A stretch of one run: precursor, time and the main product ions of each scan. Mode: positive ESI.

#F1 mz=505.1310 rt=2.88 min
mass: 121.0619 133.0831 151.0813 163.0747 182.0485 207.0625 211.0736 221.0746 237.1210 243.0351 246.1131 253.1022 259.0830 267.0814 271.1622 275.9744 276.9969 279.1307 311.1187 326.1511 340.1493 355.2214 372.1850 413.1394 415.0144 436.1723 443.1994 447.1337 453.2011 467.2422 470.2323 502.1330 502.2019 503.1552 503.1859 505.1317
Intensity: 11 15 13 12 12 14 12 13 13 12 14 11 13 11 17 13 16 15 12 12 13 12 15 11 12 11 11 12 13 10 15 12 10 11 11 100

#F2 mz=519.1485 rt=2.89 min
mass: 109.8660 112.9707 128.0464 133.0854 147.9785 149.8071 181.0432 193.0525 214.2136 219.0936 235.1150 236.9887 279.1141 289.0319 291.1198 292.0509 321.0284 321.1318 324.8872 331.9703 358.1417 367.0125 375.2357 381.9539 419.1477 456.5329 457.1922 460.0775 467.2852 481.2573 494.1647 499.1007 499.1763 513.3298 513.9431 519.1455
Intensity: 7 10 11 14 6 12 9 7 8 11 9 15 6 8 14 11 12 10 10 6 12 7 11 8 9 12 12 11 11 12 6 12 13 9 11 100

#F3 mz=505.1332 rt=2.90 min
mass: 114.1031 121.0947 133.0969 135.0787 137.0496 154.0580 158.1006 175.0735 181.0563 189.0557 201.0049 211.0071 235.2340 237.0842 265.1497 271.0868 293.1163 303.2015 311.0941 313.0839 330.0441 346.9918 360.1141 363.0620 381.1803 423.4078 434.1174 437.0455 476.0978 496.3658 500.8672 501.2593 502.1199 502.4719 503.2127 505.1299
Intensity: 4 4 4 5 4 4 4 5 4 6 4 5 5 4 4 5 5 4 4 4 5 4 5 4 4 5 5 4 4 4 4 4 5 7 4 100

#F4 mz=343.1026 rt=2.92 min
mass: 82.9628 111.0393 123.0031 123.8521 125.0198 126.0969 129.0460 140.0432 145.0451 146.1612 146.8863 153.0149 153.0494 155.0683 157.9305 181.0468 181.1233 182.0496 183.0496 191.0915 199.0565 208.1434 221.1160 226.1125 231.1496 245.0714 247.0756 252.1501 257.0816 269.0787 296.0949 302.8586 325.0909 327.2121 341.1897 341.2665
Intensity: 5 6 6 6 6 5 5 9 11 5 6 5 6 6 6 100 5 11 6 6 23 5 7 5 5 6 5 5 6 5 5 5 35 6 13 5

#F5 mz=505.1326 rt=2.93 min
mass: 105.0634 119.8801 123.0384 131.0454 132.0748 135.0741 137.0906 145.0613 160.1138 163.1448 181.0483 184.0571 191.1328 209.1518 210.1538 214.9715 246.0724 261.1082 275.0858 311.0730 324.1200 334.3313 365.8391 374.1263 411.0266 423.0926 443.1700 444.1676 448.1020 464.0772 480.0574 500.1282 502.1730 503.1412 503.1948 505.1322
Intensity: 8 10 7 8 7 8 11 9 7 9 7 10 7 11 10 6 10 6 9 7 7 6 7 7 10 8 7 7 7 9 7 7 7 7 8 100

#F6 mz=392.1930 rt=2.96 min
mass: 75.9552 82.9537 114.0244 119.0448 121.0618 151.0714 163.0755 167.0674 172.0609 173.0622 183.1052 189.0446 192.9501 193.0856 203.0953 217.1741 221.1134 225.0990 231.0467 237.0749 238.0472 240.0750 259.0860 260.1495 261.1112 275.1154 293.0515 321.0531 325.0951 337.1242 341.1041 353.0566 357.1818 373.1260 373.2336 375.1464
Intensity: 18 22 17 18 21 16 45 20 18 23 17 25 17 17 15 18 36 25 16 22 22 16 21 100 25 18 20 23 18 18 20 20 19 18 15 16

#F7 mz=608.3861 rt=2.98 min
mass: 108.0399 123.0450 133.0807 144.0945 167.0647 175.1076 181.0589 218.0754 220.0666 249.1788 253.0704 253.7959 265.1658 267.1625 269.0753 289.1095 309.1873 347.0508 351.2121 353.2085 363.1679 367.1992 368.1759 417.0883 417.3200 465.2351 485.3036 505.5498 513.8570 536.9599 550.3882 551.0421 591.3547 592.3717 605.2238 608.3908
Intensity: 23 25 58 18 18 19 26 26 18 18 20 19 20 20 23 16 18 21 15 21 27 17 19 15 18 18 16 18 16 23 22 16 46 24 32 100

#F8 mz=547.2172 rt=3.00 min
mass: 137.0636 137.1149 151.0446 151.0715 166.0505 181.0433 197.0800 203.0984 212.1942 233.0447 240.8004 249.1133 267.1628 268.1591 271.0936 286.1702 287.1608 297.1404 303.1844 305.1368 327.1620 372.1737 429.1728 443.2751 468.4132 470.1678 477.2147 499.1899 504.1509 505.1926 526.9822 535.3156 544.7032 545.1028 545.2328 547.2114
Intensity: 7 8 6 7 8 9 8 7 7 8 8 9 8 10 8 7 7 8 7 8 8 9 8 8 9 9 7 10 7 7 8 7 9 7 7 100

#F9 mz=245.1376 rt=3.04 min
mass: 89.9394 107.0474 107.0824 113.1125 121.0992 123.0871 125.0922 126.0992 129.0460 135.0742 139.1380 143.1050 144.1018 161.0746 171.0984 171.9724 172.1029 181.1180 188.0202 189.1105 200.0891 201.9796 204.9289 205.0771 209.1554 227.1256 228.1304 229.1120 243.1220 245.1359
Intensity: 8 8 10 6 8 3 13 8 6 6 8 16 7 9 32 5 8 7 6 7 9 6 6 3 6 37 9 10 5 100

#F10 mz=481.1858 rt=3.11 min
mass: 107.0432 123.0362 135.0486 137.0558 138.0582 147.0358 161.0494 164.0790 186.0034 188.1128 207.0825 219.0111 219.0788 221.0746 235.0600 253.1208 265.1011 267.0683 271.0770 278.0080 285.1156 288.1123 297.1077 298.1233 301.1639 302.0486 309.1035 315.1182 356.1146 357.1105 358.1115 386.2049 388.1079 421.2362 433.1680 452.2144
Intensity: 26 23 26 100 25 25 25 22 27 21 29 20 36 26 24 21 23 22 23 20 42 23 61 26 29 21 22 28 28 38 28 25 22 29 21 21

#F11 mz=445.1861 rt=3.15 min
mass: 132.0817 133.0601 143.1025 170.0620 209.0344 211.0880 213.1110 255.1166 257.1039 267.2016 271.0704 280.0723 299.0884 303.1044 316.1300 327.0573 339.1223 339.1626 341.0380 350.1386 362.1107 383.1915 383.2227 390.2121 393.2212 393.2607 397.0346 399.1191 402.1065 403.2286 407.1985 426.2543 432.7707 442.2487 443.1154 445.1831
Intensity: 18 14 16 21 16 15 19 19 19 22 21 19 17 19 14 19 7 14 20 16 24 14 14 13 21 9 9 21 16 22 11 17 14 11 15 100

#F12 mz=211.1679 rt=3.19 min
mass: 80.0682 98.9180 100.9612 125.9829 126.0636 129.0934 135.1165 151.0347 152.0563 168.9582 182.0914 189.0502 190.9979 191.1107 192.0721 193.0773 195.1234 195.1267 195.1379 209.0712 209.1121
Intensity: 80 72 53 73 75 62 87 84 41 62 81 77 47 100 64 73 64 61 73 80 20

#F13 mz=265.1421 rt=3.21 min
mass: 88.9155 95.0764 107.0802 115.0510 121.0443 127.0956 129.0618 130.0562 143.0834 147.1155 165.0926 171.0965 173.0596 175.0655 176.0755 185.1169 185.1467 186.0713 189.1241 195.0040 205.0598 205.1852 207.1369 209.1147 210.1061 210.9724 216.8898 222.0461 229.1389 231.1375 247.2319 249.1098 250.1474 256.1857 263.1259 265.1391
Intensity: 4 12 25 11 13 14 11 5 5 11 10 10 11 11 12 8 7 5 15 12 15 6 4 11 11 14 11 15 12 7 12 11 12 10 22 100

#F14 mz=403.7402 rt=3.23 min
mass: 138.9408 139.9537 140.0644 166.0904 167.0715 171.0757 179.0163 180.0616 199.1190 205.1625 225.1261 233.0723 240.0997 243.1436 270.1277 289.0962 298.1668 305.1347 309.1910 320.6790 329.1858 342.2041 343.1251 357.2234 363.2213 365.0858 369.2257 373.1915 384.2371 386.2167 389.3731 392.7442 393.2399 395.2244 395.7256 396.2331
Intensity: 19 20 20 28 22 19 19 20 19 26 19 20 24 23 20 17 21 18 19 27 31 23 20 25 22 18 18 17 20 22 29 26 26 79 100 25

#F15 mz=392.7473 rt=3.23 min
mass: 99.0447 133.0854 141.0979 151.0299 167.0314 196.0698 215.0328 223.0526 230.1523 232.0552 243.1405 254.1386 271.1556 276.1530 297.8817 298.1697 303.1218 311.0765 313.1684 313.2776 333.2333 349.2084 350.0800 351.1129 357.2071 363.2174 366.0866 373.7146 375.2165 376.1769 376.8295 378.8216 384.2247 391.1670 391.2098 391.2357
Intensity: 53 54 41 47 48 43 46 61 60 43 46 45 45 45 41 59 51 46 61 45 43 53 45 53 54 47 55 49 42 40 54 61 75 44 100 49

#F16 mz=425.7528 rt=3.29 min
mass: 95.0861 97.0210 97.0602 159.1156 166.0862 177.1063 183.1052 225.1051 227.0710 237.0443 239.1601 244.1345 248.1527 249.1035 274.1689 279.1273 298.1667 303.0212 317.7065 327.1616 336.1859 340.1382 346.1692 358.1340 365.0363 377.2351 381.0442 381.1879 409.1042 414.7548 415.2583 417.2393 417.7465 423.1458 423.1902 423.2316
Intensity: 17 19 17 16 25 17 15 16 16 16 19 19 18 20 19 16 20 25 21 19 16 15 17 19 18 15 17 17 21 30 25 100 15 17 22 24

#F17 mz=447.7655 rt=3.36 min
mass: 97.0289 133.0832 145.0495 177.1032 187.1126 199.1163 212.0695 223.1330 230.0951 233.0842 251.1307 263.1317 264.2046 277.1296 281.1427 305.0828 318.1220 331.1914 339.1556 373.2495 377.1659 377.2510 379.2752 387.2384 430.2371 433.1439 435.2130 436.7713 438.2698 439.2494 439.7519 440.2510 440.7647 445.1415 445.2843 447.7636
Intensity: 73 83 74 100 77 74 53 56 67 53 71 53 65 65 56 65 74 74 68 79 61 82 58 56 71 56 55 64 97 70 77 58 68 56 53 62

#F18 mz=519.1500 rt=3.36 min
mass: 120.0503 160.1140 193.0803 197.0968 202.0677 205.1341 222.1324 233.1115 246.8881 259.0960 280.1659 281.1127 290.0616 297.1336 321.1569 336.1570 337.1941 341.2074 353.1131 367.1271 398.9486 400.1619 401.2215 430.8772 431.1664 437.2913 440.3888 444.1219 452.1471 483.3073 487.2133 489.5045 498.5144 505.2552 516.7490 517.1833
Intensity: 51 80 49 66 62 57 43 52 62 43 63 49 58 49 62 45 49 54 54 78 55 48 51 85 63 62 100 78 55 71 63 51 54 71 77 65

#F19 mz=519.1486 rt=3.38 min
mass: 152.0392 167.0366 187.0580 187.0853 193.0912 217.0951 221.0835 246.0538 249.0502 249.1036 264.9651 277.1096 292.0679 316.0912 317.3060 321.1246 327.9830 331.1405 331.1767 346.0398 346.2101 354.0410 359.1706 378.1828 385.1302 401.2252 404.0964 408.0826 427.1836 429.1272 433.0815 465.2526 469.2532 484.1517 489.4734 519.1483
Intensity: 26 45 19 33 19 23 19 25 21 28 39 27 21 27 25 29 31 24 21 37 22 25 19 28 21 20 35 29 28 31 23 21 21 28 28 100

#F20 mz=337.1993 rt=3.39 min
mass: 123.0826 123.9651 157.0639 186.1229 203.0699 219.1348 221.1279 255.1230 275.1552 279.1208 291.0858 294.2316 295.1950 299.0541 304.0581 304.1518 304.2004 313.1826 313.2072 326.0936 335.0923 335.1534 335.1815 337.1951
Intensity: 43 42 38 40 32 49 9 53 43 46 38 51 33 47 13 30 51 38 38 59 51 50 73 100

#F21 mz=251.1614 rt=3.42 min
mass: 94.0604 103.9952 116.9824 120.9174 122.1504 130.9952 133.9730 142.9977 153.0888 164.0994 168.0360 168.0927 170.0179 170.0698 171.0938 176.8051 188.0555 191.0612 193.0856 205.1254 206.0813 211.0649 211.0967 214.1232 217.9873 231.1103 233.0840 234.0816 234.1455 234.1729 238.0688 249.0282 249.1035 249.1440 249.1821 251.1588
Intensity: 2 4 6 3 5 8 6 5 7 7 3 8 6 9 8 5 7 2 6 7 7 6 8 8 5 5 8 9 6 2 6 7 7 14 5 100

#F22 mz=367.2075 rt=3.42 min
mass: 128.9149 134.9954 136.9332 145.0805 167.0623 195.0873 202.0276 219.8040 225.1111 225.1708 240.0473 247.0192 250.9948 251.1207 252.1243 268.1475 288.0920 291.1570 293.1265 300.0942 305.0164 307.1821 309.1611 309.2049 310.1610 313.1824 321.1067 333.2005 342.9038 349.1897 351.2119 365.1276 365.1542 365.1889 367.2075
Intensity: 12 7 6 9 8 7 13 11 10 6 13 15 13 30 10 11 11 9 13 10 6 8 20 9 11 4 8 13 17 8 6 17 12 35 100

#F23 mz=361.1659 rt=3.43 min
mass: 77.9542 123.0737 124.0515 129.0731 134.8821 135.0810 137.0519 145.0541 145.1020 147.1155 149.0504 154.0555 159.1106 173.1250 191.0722 201.1178 205.0826 211.0707 232.0673 237.0964 250.0782 253.0927 259.0989 267.9666 270.0262 273.0892 291.1944 317.1357 323.1247 326.1042 331.1440 342.1935 345.1961 359.1533 359.2213 361.1616
Intensity: 57 48 41 39 40 97 100 43 43 46 45 39 55 51 41 42 60 40 42 51 42 44 46 46 35 35 42 42 41 49 51 40 44 43 49 82

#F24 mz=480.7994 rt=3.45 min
mass: 76.0507 106.0408 114.9465 129.0957 144.0755 162.0663 187.0717 188.0992 219.0818 225.0882 254.1355 265.1628 267.1139 283.1415 284.0967 285.1207 293.1436 297.1643 307.1508 309.1876 310.9432 339.2727 340.1200 351.0592 363.0127 432.9987 438.1238 459.7020 463.1217 463.2588 465.2441 466.5628 472.3147 479.0900 479.2599 480.8017
Intensity: 44 39 51 43 56 38 45 38 37 46 40 57 44 38 44 39 41 38 55 45 56 43 42 44 40 38 44 44 41 44 48 54 41 44 46 100

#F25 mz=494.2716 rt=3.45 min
mass: 103.0375 167.0649 171.1122 176.0835 177.1043 178.9950 182.0458 221.1304 222.9724 225.1410 232.0704 243.1468 251.1305 263.1542 265.1664 266.0936 272.0445 309.6812 329.0471 337.2048 340.1347 365.2000 411.1276 424.2560 433.1643 434.0926 435.2377 444.2349 458.2907 471.1519 477.3232 479.2773 483.2823 491.1479 491.7836 492.2864
Intensity: 58 73 65 65 62 58 68 100 73 68 61 86 59 76 71 67 64 86 65 64 64 67 73 67 67 68 58 74 74 77 65 59 77 64 59 91

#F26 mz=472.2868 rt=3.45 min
mass: 105.0696 131.0659 243.1499 246.1818 252.0522 265.1142 269.1049 283.0879 287.1741 289.1876 291.1538 297.0477 308.7363 309.1246 309.6917 313.1192 316.1231 325.0272 325.1384 370.6816 375.2242 377.1194 403.1289 404.0125 410.9541 412.9979 426.7190 427.2618 454.2949 462.2613 467.2551 469.2762 469.3179 469.8268 470.2585 472.2822
Intensity: 84 71 57 76 89 75 63 76 63 84 57 84 65 76 83 59 68 86 63 59 67 78 67 78 84 75 65 57 70 87 65 100 78 71 65 57

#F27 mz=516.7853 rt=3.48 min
mass: 163.0381 173.0701 177.1043 195.0874 205.1254 209.1512 244.0319 249.1439 253.0579 297.1059 307.0950 309.2225 340.1273 367.2145 369.0931 369.2652 369.9768 393.2253 400.1178 409.1003 429.7664 431.1206 463.2159 467.2464 470.1589 484.2523 493.1521 498.2341 505.2817 505.7881 513.8086 514.3065 514.8047 515.1458 515.2477 516.7873
Intensity: 28 24 26 24 26 37 32 50 35 32 26 28 26 38 34 26 24 34 28 28 38 26 24 33 28 28 32 50 25 47 42 91 26 33 42 100

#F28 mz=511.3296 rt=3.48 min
mass: 133.0877 138.0649 157.0913 181.0456 195.0985 197.0771 207.0653 207.0968 212.0752 225.1081 259.0926 265.1595 272.1969 283.1615 348.6842 356.1635 357.2158 365.1771 372.8264 449.1052 451.4531 457.4688 473.2539 480.7946 482.2968 495.2181 495.3244 502.8055 503.3332 505.2862 505.7952 508.2676 509.1743 509.1909 509.2607 511.3271
Intensity: 34 41 33 40 52 35 48 37 36 37 34 35 37 36 40 33 37 38 49 33 37 39 35 41 39 37 37 43 56 43 100 36 45 58 81 63

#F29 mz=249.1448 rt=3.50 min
mass: 110.0997 143.0120 145.0253 160.1289 176.0807 185.0113 187.0606 189.0857 191.0969 200.1142 213.1545 214.0766 219.0110 231.1011 231.1707 233.0748 247.1349
Intensity: 57 29 60 46 30 35 16 40 48 60 51 49 9 34 33 11 100

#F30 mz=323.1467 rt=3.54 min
mass: 78.0755 103.0678 109.0581 111.0394 151.0715 155.1320 159.0756 165.0851 181.0457 182.9465 185.0142 188.1266 188.2249 208.0746 219.9842 225.1142 250.9603 256.9797 263.1118 265.1013 265.1369 266.1359 267.3190 271.1558 276.1432 285.2731 289.1776 290.0683 303.1878 304.1102 306.1438 307.8803 319.0099 321.1069 321.1647 323.1436
Intensity: 23 19 12 26 23 23 11 14 14 22 19 13 15 17 13 17 19 5 15 15 29 17 7 9 11 20 5 22 15 15 14 5 13 21 12 100

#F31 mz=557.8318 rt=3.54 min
mass: 133.0740 135.0811 151.0715 175.0762 204.0666 218.1006 239.1264 240.1184 283.1751 291.1233 295.1472 303.1185 306.6664 307.8419 319.1770 343.0957 351.1786 355.0378 377.0074 439.2577 506.9160 521.3370 526.2879 535.8175 537.2372 538.3218 538.8436 541.2438 546.8300 547.3305 549.3004 555.2568 555.3580 555.8450 556.0385 557.8322
Intensity: 17 19 21 17 20 19 19 24 21 19 17 18 22 17 19 17 19 21 22 27 19 19 21 19 21 23 17 22 23 20 34 26 22 27 24 100

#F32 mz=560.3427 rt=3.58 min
mass: 102.0680 177.1082 186.1228 187.0689 192.0886 199.1265 199.1614 214.0533 221.1348 223.1533 239.1539 241.1431 243.1481 249.1475 262.0576 265.1662 271.0966 315.1330 333.1206 337.1818 386.1422 431.2403 440.2798 498.2962 516.8306 521.2912 526.0821 530.9316 531.7297 540.3456 541.3730 543.0459 557.8256 558.3021 558.5985 560.3362
Intensity: 28 46 25 27 26 33 30 26 48 27 32 32 40 26 27 30 27 23 33 28 24 26 33 31 37 25 28 37 26 26 31 27 30 27 39 100

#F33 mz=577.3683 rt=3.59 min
mass: 84.0448 93.0709 124.0737 194.0769 211.1748 216.0729 235.0935 245.1025 258.0909 267.1594 278.0876 293.1810 337.1123 342.0236 343.1360 347.2216 352.1449 368.0462 369.1352 371.0876 375.2395 410.1635 438.2819 458.8317 474.1413 514.6019 517.3095 554.1907 557.3622 561.9760 571.8219 572.3170 574.2038 575.3011 575.3345 575.8502
Intensity: 82 95 84 77 62 66 66 67 74 67 64 70 87 77 79 70 70 67 82 100 69 62 82 95 84 64 93 77 66 79 67 75 64 67 100 100

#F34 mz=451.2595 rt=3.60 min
mass: 122.0668 151.0445 158.0906 158.9926 162.8983 179.0668 189.0967 210.8799 211.1314 227.0890 251.1682 265.1011 275.1220 287.0223 295.1470 303.0905 309.1699 312.3589 323.2320 335.1941 337.1608 341.0417 347.2104 359.1064 362.0691 371.1452 375.1816 391.1640 394.1334 413.2566 417.2145 435.2707 448.2325 449.1430 449.2129 449.2479
Intensity: 25 26 24 24 23 27 39 28 31 23 27 21 27 25 31 29 24 20 41 23 19 27 21 24 23 35 18 31 17 19 33 27 22 25 59 100

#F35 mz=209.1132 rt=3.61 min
mass: 99.0367 102.9001 125.9823 127.0798 135.0578 137.0518 139.0534 151.0029 151.1105 170.9819 173.1355 178.0854 181.0777 192.1024 193.1160 195.1207 209.1111
Intensity: 5 25 17 17 18 24 25 18 19 26 18 25 14 23 16 27 100

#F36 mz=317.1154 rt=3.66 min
mass: 90.8988 91.0545 98.9694 99.0447 107.0452 111.0771 115.0425 131.0522 149.0626 179.1041 182.9948 201.0077 212.0781 230.7746 246.0880 251.0831 257.1614 257.9471 260.0865 273.1057 273.8362 281.1391 283.1783 287.2921 292.1801 293.0482 299.0919 299.9081 300.0942 301.1432 309.0895 311.1467 315.1543 315.1825 315.2266 317.1137
Intensity: 19 17 18 20 16 32 18 22 20 25 15 19 14 7 10 19 8 21 19 18 17 15 24 16 26 7 16 14 9 23 17 24 21 23 30 100

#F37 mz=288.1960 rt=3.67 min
mass: 79.1005 112.9897 115.0382 116.1037 130.9998 137.0542 141.0503 147.0817 158.0706 159.0805 161.0924 171.0807 172.1210 198.0589 212.1012 215.1349 228.1159 229.1389 236.1566 246.1973 246.2285 247.2007 248.1935 250.0845 269.0428 272.1921
Intensity: 100 68 52 96 79 30 64 75 52 46 64 80 52 96 64 73 93 71 64 64 29 59 77 93 66 86

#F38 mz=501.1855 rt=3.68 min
mass: 130.1244 165.0519 167.0701 169.0645 189.0148 197.0437 199.1276 201.0700 212.1014 215.0797 223.0706 228.0289 230.0347 251.0676 261.9644 265.1208 291.1268 319.8387 343.1595 363.2746 383.8233 384.1548 392.1569 406.2598 441.1498 441.7262 442.0818 442.1602 443.1566 444.1680 445.2885 446.3348 449.3038 476.1546 491.2805 501.1786
Intensity: 6 6 6 7 8 8 7 9 6 7 7 6 8 7 7 7 6 9 9 9 8 7 6 7 100 6 7 13 14 6 6 7 6 7 9 7

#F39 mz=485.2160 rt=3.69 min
mass: 102.0641 109.0582 111.0436 118.1304 128.9557 130.9954 133.1131 155.1221 159.0129 193.1162 207.0655 211.1490 219.1026 223.9989 277.0567 296.0198 301.0122 346.2288 350.1949 355.1129 363.0812 369.2234 405.1855 413.1114 416.1222 430.1257 435.2671 439.1535 440.2635 441.1519 441.1980 442.1517 444.2309 447.2602 451.2759 482.1792
Intensity: 18 15 19 15 18 17 19 21 14 13 13 20 14 18 15 14 16 18 15 18 18 16 15 13 15 19 17 15 15 100 14 74 16 14 17 23

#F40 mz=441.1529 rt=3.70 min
mass: 102.0641 122.0603 124.0826 133.0808 144.0748 155.0923 166.0846 177.1139 188.1031 190.0586 205.0914 221.1311 233.1632 235.1029 243.1190 251.8123 265.1735 283.0746 291.1288 309.2017 315.3594 323.1965 326.0914 353.0458 362.0807 372.6806 377.0886 401.1497 407.1876 409.7892 416.1059 429.7295 438.2530 438.4823 439.2325 441.1511
Intensity: 10 10 10 40 9 9 9 13 17 7 8 8 8 7 8 10 11 8 13 7 7 9 9 8 9 9 9 9 8 8 9 8 8 9 12 100

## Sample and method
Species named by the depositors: Homo sapiens
Mass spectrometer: maXis
Data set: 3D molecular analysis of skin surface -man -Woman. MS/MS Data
